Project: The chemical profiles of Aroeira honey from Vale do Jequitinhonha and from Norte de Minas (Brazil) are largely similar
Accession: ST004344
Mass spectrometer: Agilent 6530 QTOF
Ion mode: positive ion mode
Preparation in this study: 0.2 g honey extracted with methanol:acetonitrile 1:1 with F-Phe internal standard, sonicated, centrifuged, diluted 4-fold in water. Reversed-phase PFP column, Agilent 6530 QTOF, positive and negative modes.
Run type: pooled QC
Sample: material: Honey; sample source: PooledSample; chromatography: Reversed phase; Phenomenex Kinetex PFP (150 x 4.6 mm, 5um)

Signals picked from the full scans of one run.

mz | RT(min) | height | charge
709.191 | 6.56 | 2.5e3 | -
276.054 | 6.56 | 2.3e3 | -
202.085 | 6.56 | 1.7e3 | -
731.171 | 6.56 | 1.6e3 | 1
228.100 | 6.56 | 1.2e3 | -
699.233 | 6.57 | 3.3e3 | 1
274.108 | 6.57 | 2.7e3 | 1
402.063 | 6.57 | 2.4e3 | 1
244.097 | 6.57 | 1.7e3 | -
412.091 | 6.57 | 1.5e3 | -
247.115 | 6.57 | 1.2e3 | -
721.214 | 6.57 | 1.2e3 | -
829.140 | 6.57 | 1.1e3 | -
209.098 | 6.57 | 1.1e3 | -
694.220 | 6.58 | 2.3e3 | -
280.118 | 6.58 | 1.9e3 | -
368.095 | 6.58 | 1.7e3 | -
266.127 | 6.58 | 1.6e3 | -
174.091 | 6.58 | 1.3e3 | -
265.020 | 6.58 | 1.3e3 | -
162.091 | 6.59 | 4.2e3 | -
127.039 | 6.59 | 3.5e3 | -
230.082 | 6.59 | 1.6e3 | -
135.091 | 6.59 | 1.1e3 | -
268.118 | 6.60 | 2.3e3 | -
144.080 | 6.60 | 2.3e3 | -
164.986 | 6.60 | 1.8e3 | -
222.113 | 6.60 | 1.4e3 | -
190.086 | 6.60 | 1.4e3 | -
112.040 | 6.60 | 1.1e3 | -
501.158 | 6.61 | 3.3e3 | 1
382.058 | 6.61 | 2.5e3 | -
310.076 | 6.61 | 1.5e3 | -
298.128 | 6.61 | 1.5e3 | -
381.052 | 6.61 | 1.5e3 | -
679.231 | 6.61 | 1.2e3 | -
391.284 | 6.61 | 1.2e3 | -
204.100 | 6.61 | 1.1e3 | -
855.270 | 6.61 | 1.9e3 | 1
677.239 | 6.61 | 1.7e3 | -
405.172 | 6.61 | 1.7e3 | -
314.101 | 6.61 | 1.1e3 | -
529.152 | 6.62 | 3.0e3 | -
528.143 | 6.62 | 3.0e3 | -
515.187 | 6.62 | 2.0e3 | 1
547.141 | 6.62 | 1.6e3 | -
375.123 | 6.62 | 1.3e3 | -
470.169 | 6.62 | 1.0e3 | -
148.076 | 6.63 | 4.4e3 | -
701.214 | 6.63 | 2.7e3 | 1
518.213 | 6.63 | 1.9e3 | -
387.163 | 6.63 | 1.7e3 | -
311.069 | 6.63 | 1.6e3 | -
542.184 | 6.63 | 1.6e3 | -
556.171 | 6.63 | 1.4e3 | -
188.068 | 6.64 | 4.8e3 | -
353.133 | 6.64 | 3.5e3 | -
385.086 | 6.64 | 2.8e3 | 1
528.146 | 6.64 | 2.5e3 | -
250.039 | 6.64 | 2.5e3 | -
339.105 | 6.64 | 1.9e3 | -
391.096 | 6.64 | 1.8e3 | -
101.039 | 6.64 | 1.8e3 | -
553.148 | 6.64 | 1.8e3 | -
117.057 | 6.64 | 1.7e3 | -
499.168 | 6.64 | 1.4e3 | 1
331.100 | 6.64 | 1.4e3 | -
626.116 | 6.64 | 1.3e3 | -
178.126 | 6.64 | 1.3e3 | -
519.214 | 6.64 | 1.3e3 | -
520.203 | 6.65 | 4.8e3 | 1
332.111 | 6.65 | 4.5e3 | -
255.983 | 6.65 | 2.5e3 | -
539.158 | 6.65 | 1.9e3 | -
723.193 | 6.65 | 1.7e3 | -
407.066 | 6.65 | 1.4e3 | -
373.106 | 6.65 | 1.4e3 | -
292.027 | 6.65 | 1.4e3 | -
540.167 | 6.65 | 1.4e3 | -
321.096 | 6.65 | 1.1e3 | -
339.156 | 6.65 | 1.1e3 | -
210.050 | 6.66 | 4.6e3 | -
317.982 | 6.66 | 1.7e3 | -
467.088 | 6.66 | 1.6e3 | -
299.114 | 6.66 | 1.4e3 | -
234.062 | 6.67 | 1.6e3 | -
279.159 | 6.67 | 1.4e3 | -
312.232 | 6.67 | 1.2e3 | -
120.725 | 6.67 | 1.2e3 | -
392.098 | 6.67 | 1.2e3 | -
342.112 | 6.68 | 1.1e3 | -
323.993 | 6.68 | 1.1e3 | -
454.172 | 6.69 | 1.3e3 | 1
333.111 | 6.69 | 1.3e3 | -
433.124 | 6.69 | 1.2e3 | -
129.104 | 6.69 | 1.1e3 | -
321.142 | 6.70 | 3.0e3 | -
144.101 | 6.70 | 1.1e3 | -
314.098 | 6.70 | 1.1e3 | -
190.085 | 6.71 | 1.3e3 | -
228.106 | 6.71 | 1.2e3 | -
311.074 | 6.72 | 2.4e3 | -
365.107 | 6.72 | 2.0e3 | -
276.053 | 6.72 | 1.4e3 | -
201.068 | 6.72 | 1.3e3 | -
146.096 | 6.73 | 1.0e3 | -
184.095 | 6.74 | 1.4e3 | -
401.189 | 6.74 | 1.1e3 | -
154.975 | 6.74 | 1.0e3 | -
244.942 | 6.75 | 2.4e3 | -
202.107 | 6.75 | 2.2e3 | -
529.203 | 6.75 | 1.8e3 | 1
184.098 | 6.75 | 1.5e3 | -
138.964 | 6.76 | 1.9e3 | -
339.110 | 6.76 | 1.4e3 | -
349.180 | 6.77 | 1.2e3 | -
265.023 | 6.77 | 1.2e3 | -
178.121 | 6.77 | 1.2e3 | -
393.206 | 6.78 | 1.9e3 | -
446.203 | 6.79 | 3.3e3 | 1
354.154 | 6.80 | 3.2e3 | -
283.128 | 6.80 | 1.8e3 | -
309.123 | 6.80 | 1.3e3 | -
322.129 | 6.80 | 1.2e3 | -
193.930 | 6.81 | 1.7e3 | -
218.112 | 6.81 | 1.1e3 | -
409.158 | 6.83 | 1.2e3 | -
187.152 | 6.83 | 1.1e3 | -
134.097 | 6.83 | 2.4e3 | -
256.108 | 6.83 | 1.4e3 | -
227.128 | 6.83 | 1.3e3 | -
258.126 | 6.84 | 1.1e3 | -
230.129 | 6.85 | 2.9e3 | -
274.119 | 6.85 | 2.5e3 | -
342.108 | 6.85 | 2.1e3 | -
156.077 | 6.85 | 1.6e3 | -
365.107 | 6.85 | 1.4e3 | -
162.130 | 6.86 | 2.0e3 | -
125.023 | 6.87 | 1.7e3 | -
316.995 | 6.87 | 1.1e3 | -
501.161 | 6.88 | 1.6e3 | -
472.177 | 6.88 | 1.2e3 | -
191.118 | 6.88 | 3.8e3 | -
173.108 | 6.88 | 2.4e3 | -
148.076 | 6.88 | 1.4e3 | -
315.156 | 6.88 | 1.4e3 | -
190.088 | 6.88 | 1.2e3 | -
221.092 | 6.89 | 3.3e3 | -
234.114 | 6.89 | 1.6e3 | -
247.108 | 6.89 | 1.6e3 | -
134.061 | 6.89 | 1.1e3 | -
132.045 | 6.90 | 3.8e3 | 1
157.077 | 6.90 | 1.4e3 | -
141.958 | 6.90 | 1.2e3 | -
252.123 | 6.90 | 1.1e3 | -
298.129 | 6.91 | 4.1e3 | -
188.071 | 6.91 | 2.6e3 | -
389.130 | 6.91 | 2.1e3 | -
262.108 | 6.91 | 1.7e3 | -
371.180 | 6.91 | 1.2e3 | -
174.056 | 6.92 | 1.6e3 | -
230.081 | 6.92 | 1.5e3 | -
154.977 | 6.92 | 1.2e3 | -
265.027 | 6.92 | 1.2e3 | -
148.040 | 6.92 | 1.1e3 | -
192.066 | 6.93 | 2.2e3 | -
205.097 | 6.93 | 1.8e3 | -
273.184 | 6.93 | 1.1e3 | -
339.106 | 6.93 | 1.1e3 | -
194.118 | 6.94 | 2.1e3 | -
175.919 | 6.94 | 1.8e3 | -
237.087 | 6.94 | 1.1e3 | -
128.951 | 6.94 | 2.0e3 | -
218.932 | 6.94 | 1.1e3 | -
131.930 | 6.95 | 4.0e3 | -
146.060 | 6.95 | 2.3e3 | -
122.968 | 6.95 | 1.9e3 | -
158.060 | 6.96 | 4.8e3 | -
207.034 | 6.96 | 1.1e3 | -
311.074 | 6.97 | 3.0e3 | -
413.267 | 6.97 | 2.6e3 | -
194.121 | 6.97 | 1.5e3 | -
341.123 | 6.97 | 1.4e3 | -
138.964 | 6.98 | 2.1e3 | -
543.181 | 6.98 | 1.3e3 | -
250.107 | 6.98 | 1.3e3 | -
349.179 | 6.98 | 1.3e3 | -
294.133 | 6.99 | 1.7e3 | -
265.023 | 6.99 | 1.4e3 | -
245.098 | 6.99 | 1.1e3 | -
204.103 | 6.99 | 1.3e3 | -
401.194 | 6.99 | 1.2e3 | -
111.044 | 6.99 | 1.2e3 | -
393.298 | 7.00 | 1.4e3 | -
105.033 | 7.00 | 1.2e3 | -
264.127 | 7.01 | 1.6e3 | -
145.076 | 7.01 | 1.4e3 | -
161.061 | 7.01 | 1.4e3 | -
188.880 | 7.01 | 1.1e3 | -
339.158 | 7.02 | 1.2e3 | -
227.126 | 7.03 | 1.9e3 | -
116.071 | 7.03 | 1.7e3 | -
134.893 | 7.04 | 2.0e3 | -
140.956 | 7.04 | 1.8e3 | -
303.146 | 7.04 | 1.1e3 | -
382.148 | 7.04 | 2.0e3 | -
114.066 | 7.04 | 1.5e3 | -
139.040 | 7.04 | 1.2e3 | -
123.102 | 7.04 | 1.2e3 | -
273.185 | 7.04 | 1.1e3 | -
121.029 | 7.05 | 2.5e3 | -
234.149 | 7.05 | 2.3e3 | -
326.160 | 7.05 | 1.6e3 | -
150.112 | 7.06 | 1.9e3 | -
206.116 | 7.06 | 1.3e3 | -
223.064 | 7.06 | 1.1e3 | -
166.959 | 7.07 | 1.6e3 | -
185.111 | 7.07 | 1.3e3 | -
170.996 | 7.07 | 1.1e3 | -
234.908 | 7.07 | 1.1e3 | -
311.135 | 7.08 | 2.8e3 | -
132.101 | 7.08 | 1.7e3 | -
124.964 | 7.10 | 1.4e3 | -
136.074 | 7.10 | 1.5e3 | -
116.931 | 7.10 | 1.5e3 | -
279.156 | 7.10 | 1.3e3 | -
133.084 | 7.10 | 1.2e3 | -
292.120 | 7.10 | 1.1e3 | -
289.155 | 7.11 | 3.3e3 | 1
329.143 | 7.11 | 2.1e3 | -
367.150 | 7.11 | 1.3e3 | -
154.975 | 7.12 | 1.2e3 | -
134.060 | 7.12 | 1.1e3 | -
132.081 | 7.13 | 4.4e3 | -
501.159 | 7.13 | 1.3e3 | -
176.070 | 7.13 | 1.1e3 | -
268.142 | 7.14 | 1.1e3 | -
123.099 | 7.15 | 1.8e3 | -
107.049 | 7.15 | 3.5e3 | -
149.058 | 7.15 | 1.5e3 | -
104.057 | 7.15 | 1.4e3 | -
309.094 | 7.16 | 2.0e3 | -
185.112 | 7.16 | 1.3e3 | -
231.084 | 7.16 | 1.2e3 | -
306.130 | 7.16 | 1.1e3 | -
145.078 | 7.17 | 1.7e3 | -
276.123 | 7.18 | 3.2e3 | 1
484.257 | 7.18 | 1.4e3 | -
350.138 | 7.18 | 1.2e3 | -
144.081 | 7.18 | 1.2e3 | -
446.202 | 7.19 | 2.7e3 | -
137.965 | 7.20 | 1.5e3 | -
140.956 | 7.20 | 1.4e3 | -
303.142 | 7.20 | 1.1e3 | -
193.930 | 7.21 | 1.4e3 | -
345.108 | 7.21 | 1.2e3 | -
102.944 | 7.22 | 1.6e3 | -
134.097 | 7.22 | 1.5e3 | -
248.127 | 7.23 | 1.6e3 | -
391.186 | 7.23 | 1.3e3 | -
173.107 | 7.25 | 3.4e3 | -
121.028 | 7.25 | 2.3e3 | -
339.106 | 7.25 | 1.8e3 | -
243.940 | 7.25 | 1.2e3 | -
273.093 | 7.25 | 1.1e3 | -
309.059 | 7.26 | 3.6e3 | 1
265.025 | 7.26 | 1.3e3 | -
125.023 | 7.26 | 1.1e3 | -
365.105 | 7.26 | 1.2e3 | -
289.098 | 7.27 | 1.4e3 | -
133.054 | 7.28 | 2.1e3 | -
289.124 | 7.28 | 1.1e3 | -
117.057 | 7.29 | 2.8e3 | -
194.118 | 7.29 | 2.6e3 | -
192.102 | 7.29 | 2.2e3 | -
166.087 | 7.29 | 1.9e3 | -
288.123 | 7.29 | 1.4e3 | -
109.102 | 7.29 | 1.3e3 | -
248.130 | 7.30 | 1.6e3 | -
301.188 | 7.30 | 1.4e3 | -
279.159 | 7.30 | 1.2e3 | -
180.086 | 7.30 | 1.1e3 | -
277.118 | 7.30 | 1.1e3 | -
297.239 | 7.31 | 1.7e3 | -
100.956 | 7.31 | 1.6e3 | -
110.071 | 7.31 | 1.4e3 | -
501.160 | 7.31 | 1.4e3 | -
286.157 | 7.31 | 1.4e3 | -
395.181 | 7.31 | 1.3e3 | -
146.095 | 7.31 | 1.1e3 | -
160.075 | 7.32 | 4.0e3 | -
154.087 | 7.32 | 2.9e3 | -
191.119 | 7.32 | 2.1e3 | -
200.092 | 7.32 | 1.5e3 | -
144.082 | 7.32 | 1.1e3 | -
160.076 | 7.33 | 4.2e3 | -
208.133 | 7.33 | 2.8e3 | -
191.116 | 7.33 | 2.0e3 | -
123.117 | 7.33 | 1.9e3 | -
119.068 | 7.33 | 1.6e3 | -
140.959 | 7.33 | 1.4e3 | -
156.138 | 7.33 | 1.4e3 | -
218.116 | 7.33 | 1.2e3 | -
132.045 | 7.33 | 1.1e3 | -
152.903 | 7.34 | 2.6e3 | -
142.086 | 7.34 | 1.7e3 | -
331.131 | 7.34 | 1.5e3 | -
108.080 | 7.34 | 1.4e3 | -
167.050 | 7.35 | 4.1e3 | -
111.060 | 7.35 | 2.7e3 | -
139.110 | 7.35 | 1.2e3 | -
101.039 | 7.36 | 3.3e3 | -
128.143 | 7.36 | 3.0e3 | -
123.060 | 7.36 | 2.9e3 | -
109.045 | 7.36 | 2.9e3 | -
389.178 | 7.36 | 1.7e3 | -
153.092 | 7.37 | 4.5e3 | -
223.133 | 7.37 | 2.7e3 | -
241.142 | 7.37 | 1.3e3 | -
114.066 | 7.37 | 1.1e3 | -
149.061 | 7.38 | 1.8e3 | -
315.158 | 7.38 | 1.5e3 | -
365.107 | 7.38 | 1.3e3 | -
247.109 | 7.39 | 1.6e3 | -
467.203 | 7.40 | 1.4e3 | -
509.179 | 7.40 | 1.2e3 | -
145.077 | 7.42 | 2.0e3 | -
130.087 | 7.42 | 1.6e3 | -
316.130 | 7.42 | 1.4e3 | -
126.968 | 7.42 | 1.3e3 | -
273.183 | 7.42 | 1.1e3 | -
258.171 | 7.42 | 2.5e3 | -
334.137 | 7.42 | 1.5e3 | -
173.106 | 7.42 | 1.1e3 | -
121.100 | 7.42 | 1.1e3 | -
190.086 | 7.43 | 2.5e3 | -
135.048 | 7.43 | 1.8e3 | -
305.113 | 7.43 | 1.1e3 | -
176.070 | 7.44 | 1.7e3 | -
162.112 | 7.44 | 1.1e3 | -
154.051 | 7.46 | 3.3e3 | -
222.114 | 7.46 | 1.4e3 | -
160.074 | 7.46 | 1.3e3 | -
395.182 | 7.47 | 2.7e3 | 1
311.135 | 7.47 | 1.4e3 | -
129.103 | 7.47 | 1.3e3 | -
127.073 | 7.47 | 1.2e3 | -
319.166 | 7.47 | 1.1e3 | -
217.105 | 7.48 | 3.4e3 | -
159.067 | 7.48 | 2.7e3 | -
104.009 | 7.48 | 1.1e3 | -
149.058 | 7.48 | 3.4e3 | -
185.111 | 7.48 | 1.8e3 | -
311.078 | 7.49 | 1.9e3 | -
311.074 | 7.50 | 2.3e3 | -
179.071 | 7.50 | 1.9e3 | -
140.954 | 7.50 | 1.4e3 | -
315.158 | 7.50 | 1.2e3 | -
230.955 | 7.50 | 1.1e3 | -
322.128 | 7.52 | 2.4e3 | -
310.094 | 7.52 | 2.1e3 | -
300.181 | 7.53 | 1.6e3 | -
148.113 | 7.53 | 1.2e3 | -
359.151 | 7.53 | 1.1e3 | -
146.060 | 7.54 | 4.5e3 | -
308.114 | 7.54 | 2.0e3 | -
152.983 | 7.54 | 1.3e3 | -
267.136 | 7.55 | 1.5e3 | -
126.968 | 7.55 | 1.3e3 | -
121.029 | 7.56 | 2.3e3 | -
289.122 | 7.56 | 1.2e3 | -
441.805 | 7.56 | 1.1e3 | -
124.040 | 7.56 | 1.1e3 | -
360.109 | 7.57 | 1.8e3 | -
165.054 | 7.57 | 1.8e3 | -
161.061 | 7.57 | 1.4e3 | -
170.997 | 7.57 | 1.2e3 | -
313.129 | 7.58 | 3.6e3 | -
128.071 | 7.58 | 3.0e3 | -
591.124 | 7.58 | 1.3e3 | -
110.976 | 7.58 | 2.6e3 | -
502.193 | 7.58 | 2.3e3 | -
545.128 | 7.58 | 1.5e3 | -
281.102 | 7.58 | 1.2e3 | -
368.108 | 7.58 | 1.1e3 | -
327.111 | 7.58 | 1.1e3 | -
138.066 | 7.58 | 1.1e3 | -
137.060 | 7.59 | 3.0e3 | -
351.080 | 7.59 | 1.3e3 | -
216.980 | 7.59 | 1.2e3 | -
203.053 | 7.60 | 4.7e3 | -
109.065 | 7.60 | 1.3e3 | -
365.142 | 7.61 | 1.1e3 | -
202.085 | 7.63 | 1.4e3 | -
323.204 | 7.63 | 1.1e3 | -
160.112 | 7.63 | 1.1e3 | -
542.187 | 7.63 | 1.1e3 | -
151.112 | 7.64 | 1.1e3 | -
153.139 | 7.64 | 3.6e3 | -
298.096 | 7.64 | 1.5e3 | -
